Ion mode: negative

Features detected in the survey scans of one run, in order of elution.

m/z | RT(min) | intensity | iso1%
549.963 | 3.94 | 8.7e0 | -
528.047 | 3.94 | 8.3e0 | -
507.033 | 3.95 | 3.8e1 | -
723.161 | 3.95 | 1.8e1 | -
341.104 | 3.97 | 5.0e1 | 28
193.052 | 3.97 | 3.7e1 | -
863.144 | 3.97 | 1.1e1 | -
536.988 | 3.98 | 2.8e1 | -
523.193 | 3.98 | 2.8e1 | -
534.002 | 3.98 | 2.3e1 | -
708.059 | 3.99 | 5.4e1 | 71
439.027 | 3.99 | 4.7e1 | -
473.997 | 3.99 | 3.0e1 | -
1256.317 | 3.99 | 2.5e1 | -
305.967 | 3.99 | 2.1e1 | -
206.974 | 3.99 | 1.5e1 | -
427.998 | 4.00 | 5.7e1 | -
121.030 | 4.00 | 3.6e1 | -
720.086 | 4.00 | 1.5e1 | -
1255.335 | 4.01 | 3.6e1 | -
116.928 | 4.02 | 4.3e1 | -
101.026 | 4.02 | 1.8e1 | -
811.299 | 4.03 | 3.2e1 | -
487.121 | 4.03 | 3.0e1 | -
113.027 | 4.03 | 9.6e0 | -
975.361 | 4.04 | 5.4e1 | 58
195.065 | 4.04 | 4.2e1 | -
992.363 | 4.04 | 3.2e1 | -
451.042 | 4.04 | 9.1e0 | -
352.107 | 4.05 | 3.2e1 | -
134.992 | 4.06 | 1.1e1 | -
152.900 | 4.06 | 7.1e0 | -
146.936 | 4.07 | 1.4e1 | -
455.087 | 4.07 | 1.2e1 | -
306.077 | 4.07 | 9.1e0 | -
593.133 | 4.07 | 9.1e0 | -
146.940 | 4.08 | 1.3e1 | -
747.245 | 4.10 | 3.4e1 | -
506.101 | 4.11 | 5.1e0 | -
585.187 | 4.12 | 2.0e1 | -
748.126 | 4.13 | 2.7e1 | -
173.871 | 4.13 | 9.0e0 | -
268.081 | 4.14 | 1.2e1 | -
674.603 | 4.15 | 3.4e1 | -
1297.353 | 4.15 | 3.0e1 | -
433.205 | 4.15 | 2.0e1 | -
528.015 | 4.15 | 1.3e1 | -
1358.325 | 4.15 | 9.1e0 | -
830.295 | 4.15 | 8.1e0 | -
959.355 | 4.16 | 3.6e1 | -
576.140 | 4.16 | 3.0e1 | 44
573.086 | 4.16 | 2.8e1 | -
205.053 | 4.16 | 1.2e1 | -
551.174 | 4.17 | 2.7e1 | -
813.273 | 4.17 | 1.6e1 | -
826.226 | 4.18 | 4.2e1 | -
461.142 | 4.18 | 3.4e1 | -
546.132 | 4.18 | 1.5e1 | 84
112.989 | 4.18 | 1.0e1 | -
462.136 | 4.19 | 1.7e1 | -
729.215 | 4.19 | 1.2e1 | -
1413.256 | 4.19 | 7.1e0 | -
1372.324 | 4.19 | 2.0e1 | -
672.173 | 4.19 | 6.1e0 | -
137.012 | 4.21 | 5.3e1 | -
447.054 | 4.21 | 4.7e1 | -
164.047 | 4.21 | 2.4e1 | -
551.168 | 4.21 | 2.3e1 | -
661.108 | 4.21 | 2.0e1 | -
747.243 | 4.22 | 1.9e1 | -
149.022 | 4.22 | 1.7e1 | -
103.924 | 4.25 | 1.4e1 | -
229.026 | 4.25 | 1.1e1 | -
173.872 | 4.25 | 8.1e0 | -
656.136 | 4.26 | 1.9e1 | -
745.027 | 4.26 | 1.5e1 | -
478.047 | 4.26 | 1.4e1 | -
619.582 | 4.26 | 8.1e0 | -
661.140 | 4.27 | 3.0e1 | -
115.920 | 4.27 | 1.3e1 | -
691.106 | 4.28 | 3.4e1 | -
116.051 | 4.28 | 3.1e1 | -
468.016 | 4.28 | 2.9e1 | -
916.266 | 4.28 | 2.8e1 | -
700.090 | 4.28 | 1.2e1 | -
711.125 | 4.28 | 1.2e1 | -
481.047 | 4.28 | 9.9e0 | -
202.050 | 4.29 | 5.8e1 | -
235.120 | 4.29 | 5.7e1 | -
161.045 | 4.29 | 3.3e1 | -
101.021 | 4.29 | 2.1e1 | -
183.014 | 4.29 | 1.6e1 | -
113.028 | 4.29 | 9.1e0 | -
662.201 | 4.30 | 2.1e1 | -
206.968 | 4.30 | 1.6e1 | -
431.190 | 4.30 | 1.5e1 | -
764.859 | 4.31 | 8.6e0 | -
581.179 | 4.32 | 3.6e1 | -
492.081 | 4.32 | 9.1e0 | -
137.011 | 4.33 | 4.9e1 | -
535.181 | 4.33 | 4.3e1 | -
112.982 | 4.34 | 9.1e0 | -
186.114 | 4.35 | 3.9e1 | -
943.334 | 4.36 | 5.8e1 | 63
441.278 | 4.36 | 4.2e1 | -
178.979 | 4.36 | 9.1e0 | -
943.318 | 4.37 | 5.7e1 | -
162.983 | 4.37 | 1.2e1 | -
973.356 | 4.37 | 1.2e1 | -
100.931 | 4.37 | 9.1e0 | -
981.260 | 4.39 | 9.1e0 | -
893.266 | 4.39 | 8.1e0 | -
117.928 | 4.39 | 6.2e0 | -
846.273 | 4.39 | 6.1e0 | -
523.215 | 4.40 | 4.3e1 | -
723.232 | 4.41 | 1.0e1 | -
371.096 | 4.41 | 3.6e1 | -
750.137 | 4.41 | 1.7e1 | -
102.950 | 4.42 | 2.3e1 | -
826.249 | 4.42 | 1.5e1 | -
134.988 | 4.42 | 1.4e1 | -
190.924 | 4.43 | 1.1e1 | -
510.183 | 4.44 | 3.1e1 | -
137.011 | 4.45 | 4.7e1 | -
522.198 | 4.45 | 3.0e1 | -
777.255 | 4.45 | 2.1e1 | -
145.929 | 4.46 | 6.1e0 | -
828.301 | 4.46 | 4.4e1 | -
727.201 | 4.46 | 1.7e1 | -
631.242 | 4.46 | 1.5e1 | -
829.303 | 4.48 | 4.7e1 | -
633.241 | 4.49 | 3.0e1 | -
857.305 | 4.49 | 5.1e0 | -
512.189 | 4.50 | 9.9e0 | -
779.271 | 4.51 | 7.1e0 | -
1008.027 | 4.52 | 5.7e1 | -
525.043 | 4.52 | 4.9e1 | -
580.980 | 4.52 | 2.2e1 | -
958.126 | 4.53 | 4.4e1 | -
529.967 | 4.53 | 4.4e1 | -
532.978 | 4.53 | 3.3e1 | -
283.998 | 4.53 | 3.0e1 | -
226.871 | 4.53 | 2.2e1 | -
739.191 | 4.54 | 5.2e1 | -
332.014 | 4.54 | 3.7e1 | -
977.104 | 4.54 | 3.1e1 | -
259.015 | 4.54 | 1.9e1 | -
536.066 | 4.56 | 3.5e1 | -
179.060 | 4.57 | 2.4e1 | -
492.111 | 4.57 | 1.4e1 | -
526.100 | 4.57 | 2.6e1 | -
777.273 | 4.57 | 1.0e1 | -
118.995 | 4.57 | 7.1e0 | -
591.169 | 4.59 | 1.6e1 | -
100.933 | 4.61 | 8.1e0 | -
431.096 | 4.62 | 4.1e1 | -
722.072 | 4.62 | 3.2e1 | -
729.036 | 4.62 | 2.2e1 | -
662.108 | 4.63 | 1.5e1 | -
718.049 | 4.63 | 1.2e1 | -
708.075 | 4.63 | 6.1e0 | -
938.137 | 4.63 | 9.1e0 | -
959.364 | 4.64 | 5.2e1 | -
633.271 | 4.64 | 3.3e1 | -
991.358 | 4.64 | 3.2e1 | -
103.921 | 4.65 | 1.3e1 | -
137.009 | 4.67 | 4.8e1 | -
618.094 | 4.67 | 3.5e1 | -
567.189 | 4.68 | 1.6e1 | -
706.111 | 4.68 | 1.0e1 | -
621.125 | 4.69 | 4.7e1 | -
474.141 | 4.69 | 3.1e1 | -
146.939 | 4.69 | 9.1e0 | -
116.931 | 4.70 | 4.7e1 | -
206.976 | 4.70 | 1.6e1 | -
518.069 | 4.71 | 3.3e1 | -
103.925 | 4.71 | 1.3e1 | -
134.990 | 4.71 | 1.1e1 | -
797.289 | 4.72 | 2.8e1 | -
601.210 | 4.72 | 2.7e1 | -
718.268 | 4.73 | 3.6e1 | -
306.067 | 4.74 | 8.1e0 | -
455.023 | 4.74 | 5.7e1 | -
269.105 | 4.74 | 3.9e1 | -
161.045 | 4.74 | 3.0e1 | -
425.073 | 4.74 | 1.2e1 | -
218.871 | 4.75 | 5.1e0 | -
183.016 | 4.76 | 2.0e1 | -
555.210 | 4.77 | 2.8e1 | -
293.066 | 4.77 | 7.4e0 | -
977.299 | 4.78 | 1.5e1 | -
162.985 | 4.78 | 1.3e1 | -
115.917 | 4.78 | 1.2e1 | -
585.190 | 4.79 | 3.4e1 | -
474.154 | 4.79 | 2.4e1 | -
371.111 | 4.79 | 1.7e1 | -
118.996 | 4.79 | 9.6e0 | -
353.101 | 4.79 | 4.2e1 | -
431.180 | 4.80 | 1.6e1 | -
687.256 | 4.80 | 1.2e1 | -
815.242 | 4.80 | 7.1e0 | -
225.114 | 4.81 | 2.7e1 | -
342.105 | 4.81 | 2.1e1 | -
539.350 | 4.81 | 1.8e1 | -
134.991 | 4.81 | 1.2e1 | -
387.167 | 4.82 | 4.0e1 | -
162.980 | 4.82 | 9.1e0 | -
160.040 | 4.82 | 8.1e0 | -
754.214 | 4.83 | 4.1e1 | -
665.666 | 4.83 | 1.5e1 | -
134.986 | 4.83 | 1.4e1 | -
765.261 | 4.83 | 7.1e0 | -
1009.216 | 4.84 | 6.7e0 | -
103.918 | 4.85 | 1.0e1 | -
584.647 | 4.85 | 4.1e0 | -
981.316 | 4.86 | 3.1e1 | -
858.197 | 4.86 | 5.2e0 | -
195.070 | 4.89 | 2.5e1 | -
780.047 | 4.90 | 3.2e1 | -
742.063 | 4.90 | 2.7e1 | -
1253.414 | 4.90 | 2.7e1 | -
1096.130 | 4.90 | 2.4e1 | -
115.922 | 4.90 | 2.3e1 | -
747.046 | 4.90 | 5.1e1 | -
740.069 | 4.90 | 4.5e1 | -
650.175 | 4.90 | 3.6e1 | -
765.046 | 4.90 | 2.7e1 | -
206.098 | 4.90 | 2.4e1 | -
533.151 | 4.90 | 2.3e1 | -
1410.201 | 4.90 | 2.2e1 | -
504.141 | 4.90 | 2.0e1 | -
772.027 | 4.90 | 2.0e1 | -
743.104 | 4.91 | 5.5e1 | -
1465.112 | 4.91 | 4.4e1 | 130
1808.239 | 4.91 | 3.7e1 | -
1043.167 | 4.91 | 3.7e1 | -
203.071 | 4.91 | 3.7e1 | -
1807.199 | 4.91 | 3.6e1 | -
135.044 | 4.91 | 3.0e1 | -
710.130 | 4.91 | 2.2e1 | -
766.033 | 4.91 | 2.2e1 | -
1093.301 | 4.91 | 2.1e1 | -
1464.108 | 4.91 | 1.9e1 | -
1066.147 | 4.91 | 1.5e1 | -
151.041 | 4.92 | 3.6e1 | -
1092.121 | 4.92 | 2.7e1 | -
1810.214 | 4.92 | 2.6e1 | -
693.109 | 4.92 | 2.6e1 | -
437.989 | 4.92 | 2.4e1 | -
1463.143 | 4.92 | 1.9e1 | -
178.845 | 4.92 | 1.0e1 | -
1126.048 | 4.93 | 5.1e1 | -
699.113 | 4.93 | 4.8e1 | -
823.293 | 4.93 | 4.4e1 | -
833.003 | 4.93 | 2.5e1 | -
135.017 | 4.93 | 2.2e1 | -
343.118 | 4.93 | 1.8e1 | -
1253.448 | 4.93 | 1.4e1 | -
178.025 | 4.93 | 1.4e1 | -
768.037 | 4.94 | 4.7e1 | -
706.112 | 4.94 | 3.1e1 | -
549.127 | 4.94 | 2.5e1 | -
455.030 | 4.95 | 5.7e1 | -
351.017 | 4.95 | 3.3e1 | -
579.137 | 4.95 | 3.0e1 | -
801.007 | 4.95 | 1.6e1 | -
539.110 | 4.95 | 1.5e1 | -
395.003 | 4.96 | 5.8e1 | -
830.999 | 4.96 | 2.1e1 | -
351.154 | 4.96 | 4.1e1 | -
809.306 | 4.96 | 9.1e0 | -
265.074 | 4.97 | 3.0e1 | -
187.943 | 4.98 | 4.3e1 | -
392.986 | 4.98 | 4.3e1 | -
802.977 | 4.98 | 4.0e1 | -
943.350 | 4.98 | 2.7e1 | -
764.056 | 4.98 | 2.6e1 | -
342.109 | 4.98 | 1.8e1 | -
1126.065 | 4.99 | 5.4e1 | -
1071.136 | 4.99 | 4.3e1 | -
143.951 | 4.99 | 3.6e1 | -
1096.101 | 4.99 | 3.2e1 | -
729.049 | 5.00 | 3.7e1 | -
1125.030 | 5.00 | 3.5e1 | -
944.338 | 5.00 | 2.0e1 | -
774.031 | 5.00 | 1.6e1 | -
121.032 | 5.00 | 1.3e1 | -
700.134 | 5.00 | 1.2e1 | -
847.254 | 5.00 | 7.1e0 | -
489.952 | 5.01 | 1.8e1 | -
820.224 | 5.01 | 1.6e1 | -
191.072 | 5.01 | 8.1e0 | -
567.127 | 5.01 | 5.6e1 | -
615.202 | 5.01 | 2.2e1 | -
1197.289 | 5.02 | 5.2e1 | -
455.038 | 5.02 | 4.6e1 | -
203.937 | 5.02 | 1.1e1 | -
763.254 | 5.03 | 9.5e0 | -
729.226 | 5.04 | 1.7e1 | -
701.089 | 5.05 | 3.9e1 | -
753.223 | 5.06 | 4.5e1 | -
183.012 | 5.06 | 1.9e1 | -
137.010 | 5.07 | 4.9e1 | -
115.920 | 5.07 | 1.5e1 | -
146.939 | 5.07 | 1.5e1 | -
779.212 | 5.07 | 6.1e0 | -
535.299 | 5.08 | 1.4e1 | -
815.288 | 5.08 | 9.1e0 | -
101.942 | 5.08 | 7.1e0 | -
812.293 | 5.08 | 6.1e0 | -
103.917 | 5.09 | 1.0e1 | -
118.995 | 5.10 | 7.9e0 | -
163.040 | 5.11 | 2.1e1 | -
119.051 | 5.12 | 3.9e1 | -
189.018 | 5.12 | 1.2e1 | -
535.312 | 5.12 | 2.0e1 | -
534.099 | 5.12 | 1.2e1 | -
809.255 | 5.12 | 7.1e0 | -
760.264 | 5.12 | 7.1e0 | -
416.100 | 5.13 | 5.0e1 | -
656.103 | 5.13 | 2.9e1 | -
657.105 | 5.14 | 3.0e1 | -
415.197 | 5.14 | 3.0e1 | -
514.114 | 5.14 | 2.5e1 | -
115.923 | 5.14 | 2.0e1 | -
537.324 | 5.14 | 1.7e1 | -
620.041 | 5.14 | 1.3e1 | -
611.101 | 5.15 | 2.9e1 | -
699.101 | 5.15 | 1.1e1 | -
610.085 | 5.16 | 2.0e1 | -
708.134 | 5.17 | 7.0e0 | -
857.313 | 5.17 | 6.1e0 | -
911.327 | 5.18 | 9.1e0 | -
145.934 | 5.18 | 8.1e0 | -
434.051 | 5.19 | 3.1e1 | -
731.043 | 5.19 | 3.1e1 | -
819.260 | 5.19 | 9.1e0 | -
533.160 | 5.20 | 5.5e1 | -
353.107 | 5.20 | 4.9e1 | -
515.148 | 5.20 | 3.2e1 | -
249.138 | 5.20 | 1.9e1 | -
632.073 | 5.21 | 2.5e1 | -
415.196 | 5.22 | 1.9e1 | -
441.169 | 5.22 | 7.1e0 | -
103.921 | 5.23 | 1.4e1 | -
537.330 | 5.23 | 1.2e1 | -
561.124 | 5.23 | 1.2e1 | -
173.872 | 5.23 | 8.1e0 | -
532.085 | 5.23 | 3.3e1 | -
118.997 | 5.23 | 8.1e0 | -
823.298 | 5.24 | 2.2e1 | -
206.975 | 5.24 | 1.8e1 | -
731.222 | 5.25 | 1.2e1 | -
349.203 | 5.25 | 1.2e1 | -
535.315 | 5.26 | 1.7e1 | -
237.037 | 5.26 | 1.5e1 | -
321.200 | 5.26 | 5.8e0 | -
679.137 | 5.27 | 2.8e1 | -
731.211 | 5.27 | 1.9e1 | -
224.069 | 5.27 | 1.3e1 | -
447.090 | 5.27 | 1.2e1 | -
577.149 | 5.28 | 4.6e1 | -
133.016 | 5.28 | 2.3e1 | -
554.068 | 5.28 | 2.1e1 | -
537.317 | 5.28 | 1.8e1 | -
162.984 | 5.28 | 1.4e1 | -
450.109 | 5.28 | 6.1e0 | -
341.108 | 5.28 | 4.1e0 | -
115.924 | 5.29 | 1.5e1 | -
477.067 | 5.29 | 6.1e0 | -
561.007 | 5.29 | 4.5e1 | -
680.139 | 5.29 | 1.0e1 | -
576.997 | 5.30 | 3.2e1 | -
746.306 | 5.30 | 2.4e1 | -
385.148 | 5.30 | 2.2e1 | -
482.076 | 5.30 | 2.0e1 | -
133.012 | 5.31 | 2.4e1 | -
703.254 | 5.31 | 6.1e0 | -
178.979 | 5.32 | 1.3e1 | -
575.175 | 5.33 | 6.1e0 | -
797.286 | 5.34 | 5.8e1 | -
102.951 | 5.34 | 2.6e1 | -
730.049 | 5.34 | 2.4e1 | -
439.160 | 5.34 | 5.6e1 | 45
532.082 | 5.34 | 4.2e1 | -
558.213 | 5.34 | 3.8e1 | -
759.249 | 5.34 | 2.8e1 | -
115.921 | 5.34 | 1.7e1 | -
535.303 | 5.34 | 1.3e1 | -
844.271 | 5.34 | 6.1e0 | -
875.261 | 5.35 | 3.0e1 | -
678.128 | 5.36 | 4.4e1 | -
730.035 | 5.36 | 2.4e1 | -
540.032 | 5.36 | 2.1e1 | -
349.175 | 5.37 | 9.1e0 | -
848.230 | 5.37 | 6.1e0 | -
558.218 | 5.38 | 3.9e1 | -
103.922 | 5.38 | 2.1e1 | -
579.104 | 5.38 | 1.6e1 | -
469.174 | 5.39 | 2.9e1 | -
